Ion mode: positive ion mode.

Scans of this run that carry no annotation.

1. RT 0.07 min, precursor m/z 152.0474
152.047 100
59.073 34
128.019 17
58.066 15
111.969 15
102.948 12
129.979 9
100.024 9
70.942 7
105.003 4
125.964 4
68.943 4
84.960 4
113.964 3
107.960 3
129.020 3
84.938 2
88.952 2
101.025 2
124.076 2
57.014 1

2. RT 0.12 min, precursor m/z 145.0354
84.960 100
122.019 57
102.970 24
121.966 14
120.981 11
97.008 5
99.044 5
56.965 4
85.963 3
100.112 3

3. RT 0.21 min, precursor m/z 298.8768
136.062 100
239.115 26
193.108 12
234.923 10
234.962 9
168.147 8
84.960 8
216.950 7
252.931 6
166.096 5
216.910 5
61.011 4
60.032 4

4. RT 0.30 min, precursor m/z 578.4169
185.960 100
201.934 82
169.986 41
203.932 36
104.107 34
163.977 14
196.878 13
332.956 12
222.029 11
212.853 10
296.066 9
206.055 9
126.022 8
314.801 8
348.932 8
305.000 7
147.115 6

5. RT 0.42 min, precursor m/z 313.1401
160.076 100
137.046 12
177.102 11
161.079 6

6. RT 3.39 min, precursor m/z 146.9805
123.965 100
124.015 68
84.960 18
64.928 18
122.019 13
88.953 11
142.026 11
97.008 10
123.023 8
72.081 8
105.954 7
146.981 3
106.963 3
83.013 3
102.970 3

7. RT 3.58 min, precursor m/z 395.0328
385.050 100
367.039 70
370.027 11
349.029 9
386.051 5
352.016 4
395.034 3
355.043 3
369.017 3
132.069 2
195.075 2
336.102 2

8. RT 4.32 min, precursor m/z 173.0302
150.014 100
122.019 55
132.004 19
148.977 16
99.003 8
130.967 6
125.961 3
130.040 3
97.008 3
149.941 3
107.951 3
173.031 3

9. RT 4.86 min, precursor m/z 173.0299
150.014 100
122.019 62
132.004 18
148.977 14
99.003 13
130.967 7
149.941 4
86.097 4
107.951 3

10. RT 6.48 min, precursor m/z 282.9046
242.284 100
57.070 14
71.086 10
85.101 9

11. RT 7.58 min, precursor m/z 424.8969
90.977 100
220.935 51
288.923 28
266.960 4
199.070 4
103.128 4
80.948 4
78.017 3

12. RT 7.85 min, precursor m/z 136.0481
136.048 100
109.076 17
107.928 10

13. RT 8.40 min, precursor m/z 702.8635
226.952 100
158.964 66
90.977 58
362.926 12
632.474 9
155.136 7
405.753 7
196.104 6
74.064 6

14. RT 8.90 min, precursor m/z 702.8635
226.952 100
158.964 64
90.977 59
184.074 26
653.599 5
281.807 5
183.814 5
228.823 4
58.986 4

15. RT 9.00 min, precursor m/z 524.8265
184.889 100
252.877 72
320.863 40
320.320 6
247.953 5
235.122 4
226.006 4
247.780 4
87.949 4
